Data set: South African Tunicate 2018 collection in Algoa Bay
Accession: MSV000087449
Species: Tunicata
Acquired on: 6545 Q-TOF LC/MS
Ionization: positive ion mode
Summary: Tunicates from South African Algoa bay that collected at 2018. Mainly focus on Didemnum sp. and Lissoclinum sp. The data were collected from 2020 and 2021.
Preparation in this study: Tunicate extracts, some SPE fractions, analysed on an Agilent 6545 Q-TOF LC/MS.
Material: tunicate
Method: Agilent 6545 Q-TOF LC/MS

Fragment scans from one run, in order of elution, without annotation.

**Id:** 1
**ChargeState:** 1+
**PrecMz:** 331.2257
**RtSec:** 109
idx|m/z|intensidade [%]
1|75.0432|85
2|81.0688|79
3|119.0843|100
4|145.1021|55
5|151.0738|58
6|177.1240|51
7|195.1160|56
8|211.1092|64
9|221.1545|75
10|225.1322|56

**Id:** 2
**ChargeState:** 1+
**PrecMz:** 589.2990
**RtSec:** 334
idx|m/z|intensidade [%]
1|133.0852|4
2|184.0758|4
3|221.1409|2
4|265.1671|3
5|289.1732|3
6|294.0329|3
7|333.1597|3
8|335.2505|2
9|349.0331|2
10|589.2981|100

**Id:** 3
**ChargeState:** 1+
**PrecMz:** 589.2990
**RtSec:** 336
idx|m/z|intensidade [%]
1|85.0274|4
2|85.1021|5
3|165.0921|3
4|184.0728|12
5|295.1136|3
6|311.2535|4
7|440.2264|4
8|574.2899|3
9|575.7110|5
10|589.2989|100

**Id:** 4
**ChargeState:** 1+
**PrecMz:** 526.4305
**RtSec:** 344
idx|m/z|intensidade [%]
1|85.1001|18
2|89.0582|97
3|110.0594|20
4|133.0856|84
5|177.1136|24
6|178.1118|20
7|184.0726|100
8|201.1110|17
9|283.1789|25
10|327.2030|29

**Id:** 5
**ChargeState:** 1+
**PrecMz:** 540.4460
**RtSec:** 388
idx|m/z|intensidade [%]
1|89.0587|100
2|134.0886|35
3|147.0627|19
4|177.1102|19
5|184.0738|44
6|195.1184|18
7|221.1407|18
8|270.2478|30
9|327.1999|53
10|328.2071|21

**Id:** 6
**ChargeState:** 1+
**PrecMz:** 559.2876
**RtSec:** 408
idx|m/z|intensidade [%]
1|104.1054|5
2|121.0281|5
3|135.1166|3
4|137.0197|4
5|150.0982|3
6|175.0584|4
7|177.0498|3
8|184.0720|4
9|233.0886|4
10|559.2885|100

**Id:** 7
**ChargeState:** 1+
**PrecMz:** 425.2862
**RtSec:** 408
idx|m/z|intensidade [%]
1|135.0126|15
2|137.1291|10
3|179.1051|22
4|184.0721|16
5|187.1464|20
6|198.1457|20
7|201.1615|24
8|379.1869|14
9|399.0297|11
10|425.2861|100

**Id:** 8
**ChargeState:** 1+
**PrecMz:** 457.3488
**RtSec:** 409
idx|m/z|intensidade [%]
1|89.0594|70
2|104.0418|19
3|184.0738|100
4|326.1707|95
5|326.2374|3
6|392.2175|52
7|454.2352|9
8|457.3496|68

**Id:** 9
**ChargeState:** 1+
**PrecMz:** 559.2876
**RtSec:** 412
idx|m/z|intensidade [%]
1|177.1101|3
2|184.0714|10
3|187.1112|3
4|250.2280|4
5|269.1513|3
6|469.7538|4
7|480.3408|3
8|508.2599|3
9|519.1103|3
10|559.2875|100

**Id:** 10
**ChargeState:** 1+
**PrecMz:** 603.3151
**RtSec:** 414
idx|m/z|intensidade [%]
1|71.0868|2
2|113.0584|3
3|183.0646|2
4|233.1116|3
5|234.1945|2
6|344.2875|2
7|391.2417|2
8|450.2928|2
9|483.3641|3
10|603.3140|100

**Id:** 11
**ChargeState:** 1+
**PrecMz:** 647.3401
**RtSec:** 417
idx|m/z|intensidade [%]
1|151.0986|9
2|184.0731|7
3|259.1287|7
4|335.2018|8
5|351.2522|5
6|367.1354|7
7|477.2771|5
8|570.3222|5
9|606.2410|9
10|647.3398|100

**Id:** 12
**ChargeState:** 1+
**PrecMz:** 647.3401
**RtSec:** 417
idx|m/z|intensidade [%]
1|68.0609|9
2|73.0663|10
3|165.1265|8
4|184.0721|8
5|239.0850|12
6|245.0741|7
7|347.2546|9
8|383.1149|9
9|529.3998|6
10|647.3389|100
